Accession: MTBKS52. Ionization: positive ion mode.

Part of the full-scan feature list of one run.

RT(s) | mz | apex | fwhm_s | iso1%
478 | 568.321 | 3.9e1 | 5 | -
478 | 513.287 | 2.6e1 | 6 | -
479 | 547.273 | 1.6e1 | 4 | -
480 | 139.989 | 1.7e1 | 3 | -
480 | 159.966 | 1.4e1 | 7 | -
480 | 102.015 | 1.4e1 | 4 | -
480 | 511.259 | 1.4e1 | 5 | -
480 | 145.930 | 1.3e1 | 4 | -
480 | 112.517 | 1.0e1 | 8 | -
480 | 117.953 | 9.1e0 | 5 | -
481 | 141.959 | 5.5e1 | 32 | -
481 | 171.990 | 1.0e1 | 4 | -
482 | 113.014 | 8.1e0 | 3 | -
482 | 186.955 | 4.4e1 | 6 | -
483 | 130.008 | 1.4e1 | 5 | -
483 | 102.091 | 8.1e0 | 4 | -
484 | 186.958 | 4.3e1 | 14 | -
484 | 112.016 | 4.0e1 | 7 | -
484 | 115.963 | 2.1e1 | 6 | -
485 | 171.995 | 1.9e1 | 4 | -
485 | 137.985 | 9.6e0 | 3 | -
485 | 149.954 | 9.0e0 | 6 | -
485 | 142.966 | 8.3e0 | 5 | -
486 | 158.003 | 2.8e1 | 4 | -
486 | 114.969 | 1.2e1 | 4 | -
486 | 143.957 | 1.6e1 | 6 | -
487 | 111.513 | 1.1e1 | 6 | -
487 | 1462.099 | 8.1e0 | 4 | -
487 | 110.017 | 2.8e1 | 33 | -
487 | 139.986 | 2.0e1 | 4 | -
488 | 128.953 | 5.5e1 | 54 | -
489 | 111.983 | 2.5e1 | 23 | -
490 | 145.926 | 1.4e1 | 5 | -
490 | 111.517 | 1.1e1 | 11 | -
491 | 169.975 | 1.6e1 | 5 | -
491 | 143.034 | 7.1e0 | 5 | -
492 | 141.962 | 5.6e1 | 7 | -
492 | 128.954 | 5.5e1 | 6 | -
492 | 115.960 | 1.7e1 | 8 | -
493 | 158.005 | 2.6e1 | 4 | -
494 | 100.013 | 8.1e0 | 4 | -
494 | 228.200 | 2.9e1 | 2 | -
494 | 102.016 | 1.6e1 | 9 | -
495 | 449.241 | 8.1e0 | 5 | -
495 | 100.508 | 2.4e1 | 12 | -
496 | 303.881 | 1.1e1 | 3 | -
497 | 250.176 | 1.4e1 | 3 | -
497 | 313.279 | 8.1e0 | 3 | -
498 | 130.004 | 1.6e1 | 7 | -
499 | 229.202 | 7.2e0 | 5 | -
500 | 228.192 | 5.4e1 | 9 | -
500 | 158.002 | 2.7e1 | 6 | -
500 | 175.149 | 1.6e1 | 2 | -
501 | 111.984 | 2.4e1 | 11 | -
502 | 115.964 | 1.8e1 | 6 | -
502 | 102.091 | 9.1e0 | 4 | -
503 | 130.008 | 1.2e1 | 4 | -
504 | 193.157 | 9.1e0 | 5 | -
504 | 366.139 | 8.1e0 | 3 | -
504 | 110.018 | 2.4e1 | 10 | -
504 | 169.975 | 1.5e1 | 6 | -
505 | 111.520 | 1.4e1 | 5 | -
506 | 186.959 | 5.2e1 | 14 | -
506 | 201.011 | 9.1e0 | 8 | -
507 | 141.962 | 5.7e1 | 20 | -
507 | 115.965 | 2.6e1 | 11 | -
507 | 102.013 | 1.3e1 | 14 | -
508 | 112.012 | 3.7e1 | 4 | -
508 | 140.998 | 1.6e1 | 7 | -
508 | 143.960 | 1.3e1 | 8 | -
510 | 111.519 | 1.8e1 | 15 | -
510 | 241.881 | 1.4e1 | 4 | -
510 | 126.955 | 8.1e0 | 8 | -
511 | 149.956 | 8.1e0 | 5 | -
512 | 186.955 | 3.9e1 | 7 | -
512 | 112.520 | 8.1e0 | 12 | -
513 | 117.959 | 1.0e1 | 6 | -
516 | 113.962 | 5.9e1 | 6 | -
516 | 126.957 | 9.1e0 | 3 | -
517 | 171.990 | 1.6e1 | 4 | -
518 | 115.966 | 2.0e1 | 11 | -
518 | 158.001 | 2.4e1 | 5 | -
518 | 130.004 | 1.5e1 | 4 | -
518 | 102.090 | 9.1e0 | 7 | -
519 | 130.967 | 6.0e1 | 31 | -
519 | 112.515 | 1.0e1 | 4 | -
520 | 154.992 | 2.3e1 | 7 | -
520 | 149.023 | 9.1e0 | 3 | -
521 | 112.015 | 4.9e1 | 54 | -
521 | 110.018 | 2.9e1 | 15 | -
522 | 186.956 | 4.6e1 | 7 | -
523 | 111.523 | 1.4e1 | 3 | -
523 | 169.975 | 1.1e1 | 4 | -
524 | 102.010 | 1.5e1 | 7 | -
524 | 236.938 | 9.1e0 | 3 | -
524 | 130.009 | 1.4e1 | 8 | -
525 | 100.507 | 2.1e1 | 5 | -
525 | 159.966 | 1.1e1 | 6 | -
525 | 199.983 | 7.1e0 | 8 | -
527 | 128.951 | 5.6e1 | 17 | -
